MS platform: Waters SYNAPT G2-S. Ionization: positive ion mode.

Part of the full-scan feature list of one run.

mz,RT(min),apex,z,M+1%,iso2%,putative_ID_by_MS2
158.9642,0.71,4.1e4,-,-,-,
203.0529,0.77,1.4e5,1,6,-,
144.1024,0.77,3.0e4,1,6,-,
118.0867,0.77,1.0e4,-,-,-,
158.1179,0.85,2.8e4,-,-,-,
188.0711,1.04,8.5e4,1,12,-,
305.1572,1.04,6.5e4,1,12,-,
120.0812,1.04,4.6e4,1,8,-,
146.0606,1.04,4.0e4,-,-,-,
217.1048,1.04,1.9e4,-,-,-,
144.0811,1.04,1.4e4,-,-,-,
118.0655,1.04,1.3e4,-,-,-,
232.1543,1.04,9.3e3,-,-,-,
103.0547,1.04,5.1e3,-,-,-,
166.0862,1.04,4.9e3,-,-,-,
349.1832,1.18,6.4e4,1,15,-,
141.9591,1.24,8.8e3,-,-,-,
114.9845,1.24,5.6e3,1,8,-,
191.9416,1.31,5.7e3,-,-,-,
155.0032,1.31,4.1e3,1,17,-,
113.9640,1.78,1.2e4,-,-,-,
393.2091,1.92,2.9e4,1,17,-,
120.0812,1.92,1.4e4,1,9,-,C8H10N+
173.0789,1.92,4.4e3,-,-,-,
189.0438,1.97,4.4e3,-,-,-,
437.2352,2.03,1.3e5,1,18,-,
217.1051,2.03,6.8e3,-,-,-,
188.0712,2.11,2.0e4,1,11,-,
146.0606,2.11,9.2e3,-,-,-,
349.1833,2.25,5.5e4,1,15,-,
215.1260,2.25,5.2e3,1,14,-,
407.1882,2.25,4.4e3,-,-,-,
525.2869,2.38,1.9e4,1,26,-,
457.1805,2.44,2.0e4,-,-,-,
569.3131,2.44,6.8e3,1,28,-,
227.0895,2.50,5.0e3,-,-,-,
209.0789,2.58,2.7e4,-,-,-,
481.2615,2.58,2.2e4,-,-,-,
241.1048,3.43,2.9e4,-,-,-,
137.9879,3.65,7.9e3,-,-,-,
185.1152,4.04,4.8e3,-,-,-,
549.1833,4.25,8.6e3,1,22,62,
179.0643,4.31,7.3e4,-,-,-,
283.0504,4.37,1.3e4,1,24,-,
215.1278,4.37,5.5e3,1,11,-,
430.1282,4.45,4.0e4,-,-,-,
211.0944,4.45,3.0e4,1,11,-,
227.0595,4.45,2.2e4,-,-,-,
233.0762,4.45,1.8e4,-,-,-,
198.0340,4.45,1.5e4,1,11,-,
320.0008,4.45,9.0e3,1,20,-,
139.0070,4.45,7.0e3,-,-,-,
243.0311,4.45,5.8e3,-,-,-,
155.9873,4.45,5.2e3,-,-,-,
313.1623,4.45,5.2e3,-,-,-,
209.0487,4.45,5.1e3,-,-,-,
245.0319,4.45,4.8e3,-,-,-,
242.0241,4.45,4.2e3,-,-,-,
255.1206,4.58,3.7e4,1,13,2,
313.1620,4.84,5.0e3,1,12,-,
190.9335,4.97,7.6e3,-,-,-,
268.9107,5.11,7.2e3,1,20,-,
152.0170,5.19,7.0e3,-,-,-,
195.9125,5.30,8.5e3,-,-,-,
755.3680,5.52,6.1e3,-,-,-,
755.6207,5.52,4.7e3,-,-,-,
715.1958,5.90,5.3e3,-,-,-,
748.2497,6.04,5.0e3,-,-,-,
748.4930,6.12,7.3e3,-,-,-,
748.6240,6.12,5.4e3,-,-,-,
269.1360,6.24,3.3e5,1,11,-,
229.1434,6.24,9.1e4,-,-,-,
849.6954,6.24,1.2e4,-,-,-,
849.7853,6.24,1.1e4,-,-,-,
813.0524,6.24,9.1e3,-,-,-,
812.9231,6.24,8.9e3,-,-,-,
849.6529,6.24,6.9e3,-,-,-,
848.4248,6.24,6.8e3,-,-,-,
812.8862,6.24,6.7e3,2,92,-,
812.7477,6.24,6.5e3,-,-,-,
847.8775,6.24,6.2e3,1,71,-,
849.2384,6.24,5.7e3,-,-,-,
847.6007,6.24,4.9e3,-,-,-,
814.3994,6.24,4.8e3,-,-,-,
811.6148,6.24,4.8e3,-,-,-,
811.4081,6.24,4.8e3,-,-,-,
813.4977,6.24,4.5e3,-,-,-,
848.9598,6.24,4.4e3,-,-,-,
848.3340,6.24,4.3e3,1,86,-,
812.7030,6.24,4.3e3,-,-,-,
777.1380,6.24,4.2e3,-,-,-,
846.8802,6.24,4.1e3,-,-,-,
849.5169,6.24,4.0e3,-,-,-,
171.1015,6.32,1.5e4,-,-,-,
849.2732,6.32,5.1e3,3,116,-,
639.3914,6.61,4.6e3,-,-,-,
609.3810,6.81,5.3e3,-,-,-,
382.2245,6.87,6.1e3,-,-,-,
213.1465,6.95,1.5e4,-,-,-,
448.2635,6.95,6.2e3,-,-,-,
